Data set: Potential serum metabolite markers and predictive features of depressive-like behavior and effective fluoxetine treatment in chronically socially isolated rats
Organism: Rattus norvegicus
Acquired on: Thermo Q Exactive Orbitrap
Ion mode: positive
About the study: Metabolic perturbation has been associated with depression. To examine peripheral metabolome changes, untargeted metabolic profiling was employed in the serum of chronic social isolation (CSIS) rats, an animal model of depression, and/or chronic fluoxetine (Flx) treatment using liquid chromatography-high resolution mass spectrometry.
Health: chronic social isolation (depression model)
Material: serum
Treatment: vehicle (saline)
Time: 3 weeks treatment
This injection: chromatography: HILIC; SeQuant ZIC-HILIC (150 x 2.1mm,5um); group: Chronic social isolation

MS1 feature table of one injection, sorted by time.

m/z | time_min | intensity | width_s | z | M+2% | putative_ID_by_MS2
826.5932 | 8.32 | 5.9e6 | 13 | 1 | 20 |
768.5880 | 8.32 | 3.7e6 | 13 | 1 | 12 |
824.5776 | 8.32 | 3.0e6 | 13 | 1 | - |
546.2817 | 8.32 | 2.2e6 | 30 | 1 | - | C26H45NO9P+
822.5623 | 8.32 | 2.0e6 | 20 | 1 | - |
758.5684 | 8.38 | 1.9e8 | 10 | 1 | - | PC 34:2, C42H80NO8P [M+H]+
786.5992 | 8.38 | 8.8e7 | 13 | 1 | 18 | PC 36:2, C44H84NO8P [M+H]+
798.5624 | 8.38 | 6.8e6 | 17 | 1 | - |
772.5828 | 8.38 | 5.4e6 | 13 | 1 | - |
756.5523 | 8.38 | 4.1e6 | 13 | 1 | - |
144.0802 | 8.38 | 3.4e6 | 10 | - | - | C10H10N+
166.0859 | 8.43 | 4.7e8 | 13 | - | - | Phenylalanine, C9H11NO2 [M+H]+
120.0805 | 8.43 | 4.2e8 | 13 | 1 | - | C8H10N+
176.1130 | 8.43 | 6.6e7 | 13 | - | - |
734.5673 | 8.43 | 2.0e7 | 13 | 1 | 9 |
76.0756 | 8.43 | 1.6e7 | 13 | - | - |
732.5519 | 8.43 | 9.7e6 | 13 | 1 | - |
84.0636 | 8.43 | 7.1e6 | 83 | - | - |
802.5931 | 8.43 | 6.1e6 | 10 | 1 | 16 |
151.1438 | 8.43 | 5.9e6 | 13 | - | - |
800.5765 | 8.43 | 3.9e6 | 13 | 1 | - |
149.0594 | 8.43 | 3.8e6 | 20 | - | - |
746.6033 | 8.43 | 3.7e6 | 10 | 1 | - |
730.5363 | 8.43 | 3.6e6 | 13 | 1 | - |
744.5520 | 8.43 | 3.5e6 | 10 | 1 | - |
104.1031 | 8.43 | 3.1e6 | 16 | - | - |
861.6660 | 8.43 | 2.4e6 | 13 | 1 | - |
746.5663 | 8.43 | 2.4e6 | 13 | 1 | - |
104.1068 | 8.49 | 7.2e8 | 13 | 1 | - |
774.5621 | 8.49 | 1.7e7 | 13 | 1 | 12 |
60.0809 | 8.49 | 3.1e6 | 10 | - | - |
105.1038 | 8.49 | 2.8e6 | 10 | - | - |
720.5872 | 8.49 | 1.9e6 | 13 | 1 | - |
86.0960 | 8.54 | 9.4e6 | 13 | - | - |
76.0756 | 8.54 | 3.5e6 | 26 | - | - |
204.1227 | 8.60 | 1.9e8 | 20 | 1 | - | Acetylcarnitine, C9H17NO4 [M+H]+
159.1125 | 8.60 | 8.2e6 | 13 | 1 | - | C7H15N2O2+
132.0975 | 8.60 | 4.8e6 | 33 | - | - |
814.5567 | 8.60 | 4.2e6 | 16 | 1 | 23 | C44H81NO10P+
830.5517 | 8.60 | 3.9e6 | 13 | 1 | 15 |
858.5828 | 8.60 | 2.4e6 | 16 | 1 | 14 |
132.1017 | 8.65 | 9.8e8 | 10 | 1 | - |
86.0963 | 8.65 | 1.4e8 | 10 | 1 | - |
139.1187 | 8.65 | 5.7e7 | 10 | - | - |
209.0916 | 8.65 | 1.0e7 | 10 | - | - | Kynurenine, C10H12N2O3 [M+H]+
133.0987 | 8.65 | 3.4e6 | 10 | - | - |
138.1154 | 8.65 | 2.1e6 | 13 | - | - |
114.0660 | 8.70 | 3.9e8 | 10 | 1 | - |
238.0987 | 8.70 | 9.4e6 | 39 | 1 | 31 | Ketamine, C13H16ClNO [M+H]+
105.1106 | 8.70 | 5.3e6 | 20 | - | - |
112.0504 | 8.76 | 3.6e8 | 13 | 1 | - |
455.1875 | 8.76 | 1.2e8 | 13 | - | - | C18H27N6O8+
228.0973 | 8.76 | 7.3e7 | 13 | 1 | - | Deoxycytidine, C9H13N3O4 [M+H]+
81.0446 | 8.76 | 7.5e6 | 83 | - | - | C4H5N2+
805.6192 | 8.76 | 2.7e6 | 10 | 1 | - |
807.6333 | 8.76 | 1.9e6 | 13 | 1 | - |
139.1188 | 8.82 | 5.3e7 | 10 | - | - |
813.6820 | 8.82 | 3.2e7 | 13 | 1 | 19 | SM 42:2;O2, C47H93N2O6P [M+H]+
811.6666 | 8.82 | 1.9e7 | 13 | 1 | - |
809.6506 | 8.82 | 2.9e6 | 13 | 1 | - |
69.0699 | 8.82 | 2.2e6 | 10 | - | - |
86.0963 | 8.87 | 9.5e7 | 10 | - | - | C5H12N+
146.1173 | 8.87 | 2.8e7 | 17 | 1 | - | C7H16NO2+
92.1100 | 8.87 | 7.7e6 | 13 | - | - |
785.6508 | 8.87 | 5.0e6 | 13 | 1 | - |
787.6658 | 8.87 | 2.8e6 | 13 | 1 | - |
100.0755 | 8.87 | 2.5e6 | 33 | - | - |
148.0965 | 8.87 | 2.5e6 | 10 | - | - |
799.6664 | 8.87 | 2.2e6 | 13 | 1 | - | C46H91N2O6P [M+H]+
729.5888 | 8.87 | 2.2e6 | 10 | - | - |
703.5739 | 8.93 | 8.3e7 | 13 | 1 | 9 |
258.1079 | 8.93 | 1.3e7 | 10 | - | - |
701.5576 | 8.93 | 9.8e6 | 13 | 1 | - | SM 34:2;O2, C39H77N2O6P [M+H]+
731.6040 | 8.93 | 3.4e6 | 13 | 1 | - | C41H84N2O6P+
203.1388 | 8.93 | 2.4e6 | 13 | - | - |
188.0705 | 8.98 | 3.9e8 | 13 | 1 | - |
205.0970 | 8.98 | 3.4e8 | 13 | 1 | - |
83.0603 | 8.98 | 1.4e8 | 23 | - | - |
144.0806 | 8.98 | 2.4e7 | 13 | - | - |
126.0661 | 8.98 | 2.1e7 | 10 | - | - |
132.0807 | 8.98 | 1.3e7 | 13 | - | - |
130.0649 | 8.98 | 3.3e6 | 13 | - | - |
123.0551 | 8.98 | 2.4e6 | 10 | - | - |
675.5415 | 8.98 | 1.9e6 | 13 | - | - |
570.3544 | 9.04 | 1.2e7 | 13 | 1 | - | LPC 22:5, C30H52NO7P [M+H]+
184.0729 | 9.04 | 7.6e6 | 13 | - | - | C5H15NO4P+
171.1125 | 9.04 | 6.1e6 | 13 | - | - |
608.4635 | 9.04 | 3.2e6 | 10 | - | - |
524.3707 | 9.09 | 3.1e8 | 17 | 1 | 5 | LPC 18:0, C26H54NO7P [M+H]+
544.3393 | 9.09 | 2.1e8 | 13 | 1 | - | LPC 20:4, C28H50NO7P [M+H]+
546.3551 | 9.09 | 2.0e7 | 13 | 1 | - |
568.3385 | 9.09 | 1.8e7 | 10 | 1 | - | C30H51NO7P+
550.3857 | 9.09 | 7.6e6 | 13 | - | - | LPC 20:1, C28H56NO7P [M+H]+
538.3858 | 9.09 | 5.4e6 | 13 | 1 | - | LPC 19:0, C27H56NO7P [M+H]+
548.3707 | 9.09 | 4.7e6 | 13 | 1 | - |
552.4021 | 9.09 | 3.0e6 | 10 | - | - |
522.3551 | 9.15 | 1.3e8 | 13 | 1 | - | LPC 18:1, C26H52NO7P [M+H]+
510.3549 | 9.15 | 1.6e7 | 13 | 1 | 6 |
520.3396 | 9.20 | 1.8e8 | 17 | 1 | - | LPC 18:2, C26H50NO7P [M+H]+
156.0718 | 9.20 | 6.3e6 | 13 | - | - |
496.3777 | 9.20 | 3.4e6 | 17 | 1 | - |
496.3102 | 9.20 | 3.0e6 | 10 | - | - |
508.3394 | 9.20 | 2.0e6 | 17 | 1 | - |
496.3398 | 9.26 | 6.1e8 | 17 | 1 | 5 | LPC 16:0, C24H50NO7P [M+H]+
150.0582 | 9.26 | 9.8e7 | 13 | 1 | 4 | Methionine, C5H11NO2S [M+H]+
494.3239 | 9.26 | 3.5e7 | 17 | 1 | - |
133.0317 | 9.26 | 1.7e7 | 13 | 1 | 4 | C5H9O2S+
104.0527 | 9.26 | 3.9e6 | 10 | - | - | C4H10NS+
138.0485 | 9.26 | 2.5e6 | 10 | - | - |
482.3239 | 9.31 | 2.6e7 | 13 | 1 | 4 |
262.1645 | 9.31 | 2.4e6 | 13 | - | - | CAR 5:0;O, C12H23NO5 [M+H]+
83.0603 | 9.37 | 1.3e8 | 20 | - | - | C4H7N2+
468.3082 | 9.37 | 4.6e7 | 10 | 1 | 4 | LPC 14:0, C22H46NO7P [M+H]+
508.3756 | 9.37 | 2.6e7 | 13 | 1 | - |
560.3338 | 9.37 | 8.2e6 | 13 | 1 | - |
510.3921 | 9.37 | 4.9e6 | 13 | 1 | - |
104.1069 | 9.37 | 4.6e6 | 16 | - | - |
204.1227 | 9.37 | 2.8e6 | 16 | 1 | - | Acetylcarnitine, C9H17NO4 [M+H]+
506.3599 | 9.37 | 2.5e6 | 10 | 1 | - |
146.1174 | 9.37 | 1.9e6 | 13 | - | - |
482.3601 | 9.42 | 3.4e7 | 13 | 1 | - | LPC O-16:0, C24H52NO6P [M+H]+
118.0861 | 9.42 | 9.6e6 | 16 | - | - |
186.1122 | 9.42 | 9.3e6 | 13 | - | - | C9H16NO3+
112.0504 | 9.48 | 1.1e8 | 13 | 1 | - |
244.0923 | 9.48 | 6.6e7 | 13 | 1 | - |
177.1019 | 9.48 | 2.6e7 | 13 | - | - |
271.1394 | 9.48 | 5.6e6 | 13 | - | - | C11H19N4O4+
248.1486 | 9.48 | 4.4e6 | 19 | 1 | - | CAR 4:0;O, C11H21NO5 [M+H]+
536.3337 | 9.48 | 4.0e6 | 13 | 1 | - |
141.0655 | 9.48 | 3.6e6 | 10 | - | - |
100.0755 | 9.48 | 3.4e6 | 26 | - | - |
95.0602 | 9.48 | 3.0e6 | 59 | - | - | C5H7N2+
198.0969 | 9.53 | 2.9e7 | 13 | 1 | 1 |
84.0635 | 9.53 | 5.7e6 | 26 | - | - |
118.0860 | 9.64 | 6.5e8 | 10 | 1 | - |
124.0998 | 9.64 | 3.0e7 | 10 | - | - |
148.0965 | 9.64 | 9.5e6 | 10 | - | - | Hydroxyisoleucine, C6H13NO3 [M+H]+
130.0860 | 9.64 | 7.9e6 | 13 | 1 | - | C6H12NO2+
261.1437 | 9.64 | 7.4e6 | 13 | 1 | - | C11H21N2O5+
77.0911 | 9.64 | 5.6e6 | 10 | - | - |
294.1538 | 9.64 | 4.3e6 | 19 | 1 | - | C12H24NO7+
167.0481 | 9.64 | 4.0e6 | 13 | - | - | C4H11N2O3S+
96.0806 | 9.64 | 2.8e6 | 10 | - | - | C6H10N+
119.0832 | 9.64 | 2.5e6 | 10 | - | - |
298.1487 | 9.64 | 2.3e6 | 13 | - | - |
443.2601 | 9.64 | 2.1e6 | 13 | - | - |
276.1433 | 9.64 | 2.1e6 | 19 | 1 | - | C12H22NO6+
72.0807 | 9.69 | 1.1e8 | 13 | 1 | - |
119.0158 | 9.75 | 2.7e6 | 13 | - | - |
315.1111 | 9.75 | 2.4e6 | 13 | - | - |
158.1173 | 9.80 | 5.0e8 | 16 | 1 | - | C8H16NO2+
713.0649 | 9.80 | 6.8e6 | 10 | 1 | 81 |
711.0678 | 9.80 | 5.7e6 | 10 | 1 | - |
717.0587 | 9.80 | 3.0e6 | 10 | - | - |
95.0602 | 9.80 | 2.9e6 | 29 | - | - | C5H7N2+
709.0708 | 9.80 | 2.7e6 | 10 | - | - |
159.1145 | 9.80 | 2.0e6 | 16 | - | - |
157.0969 | 9.85 | 8.3e6 | 10 | - | - | C7H13N2O2+
315.2269 | 9.85 | 3.3e6 | 16 | - | - |
158.1228 | 9.85 | 3.3e6 | 16 | - | - |
81.0446 | 9.91 | 7.7e6 | 16 | - | - | C4H5N2+
100.0755 | 9.91 | 3.0e6 | 59 | - | - |
413.1365 | 9.91 | 2.8e6 | 13 | 1 | - |
248.1486 | 9.91 | 2.5e6 | 13 | - | - | CAR 4:0;O, C11H21NO5 [M+H]+
131.0812 | 9.96 | 7.5e6 | 13 | - | - | C5H11N2O2+
144.1017 | 10.02 | 4.6e8 | 13 | 1 | - |
261.1801 | 10.02 | 4.8e7 | 13 | 1 | - |
287.1956 | 10.02 | 1.1e7 | 13 | - | - |
118.0860 | 10.07 | 1.8e9 | 13 | 1 | - |
182.0808 | 10.07 | 2.3e8 | 10 | 1 | - |
235.1647 | 10.07 | 1.2e8 | 13 | 1 | 1 |
119.0893 | 10.07 | 9.9e7 | 13 | 1 | - |
136.0754 | 10.07 | 7.7e7 | 10 | 1 | - | C8H10NO+
165.0543 | 10.07 | 4.3e7 | 10 | 1 | - | C9H9O3+
123.0437 | 10.07 | 3.8e7 | 10 | 1 | - |
130.0860 | 10.07 | 3.0e7 | 13 | 1 | 2 |
192.1079 | 10.07 | 2.8e7 | 10 | - | - |
119.0488 | 10.07 | 1.8e7 | 10 | - | - |
147.0437 | 10.07 | 1.4e7 | 10 | 1 | - | C9H7O2+
145.0992 | 10.07 | 9.5e6 | 13 | - | - |
174.0845 | 10.07 | 4.6e6 | 13 | - | - |
130.0673 | 10.07 | 3.8e6 | 10 | - | - |
121.0643 | 10.07 | 3.0e6 | 10 | - | - | C8H9O+
127.0755 | 10.07 | 2.0e6 | 10 | - | - |
91.0540 | 10.07 | 2.0e6 | 13 | - | - |
138.0547 | 10.12 | 9.5e7 | 13 | 1 | - |
198.0968 | 10.12 | 1.1e7 | 13 | - | - |
70.0650 | 10.17 | 1.6e7 | 13 | - | - |
140.0679 | 10.17 | 2.5e6 | 19 | - | - |
257.1464 | 10.17 | 2.1e6 | 22 | - | - |
116.0705 | 10.23 | 8.9e8 | 13 | 1 | - | C5H10NO2+
83.0602 | 10.23 | 8.5e7 | 19 | 1 | - |
117.0737 | 10.23 | 5.0e7 | 13 | 1 | - |
81.0446 | 10.23 | 7.3e6 | 19 | - | - |
177.1342 | 10.23 | 5.7e6 | 13 | - | - |
70.0651 | 10.28 | 6.4e7 | 13 | - | - |
104.0703 | 10.28 | 1.0e7 | 13 | - | - |
116.0747 | 10.28 | 5.5e6 | 13 | 1 | 70 |
116.0739 | 10.28 | 4.7e6 | 13 | 1 | 82 |
231.1334 | 10.28 | 4.4e6 | 10 | - | - | C10H19N2O4+
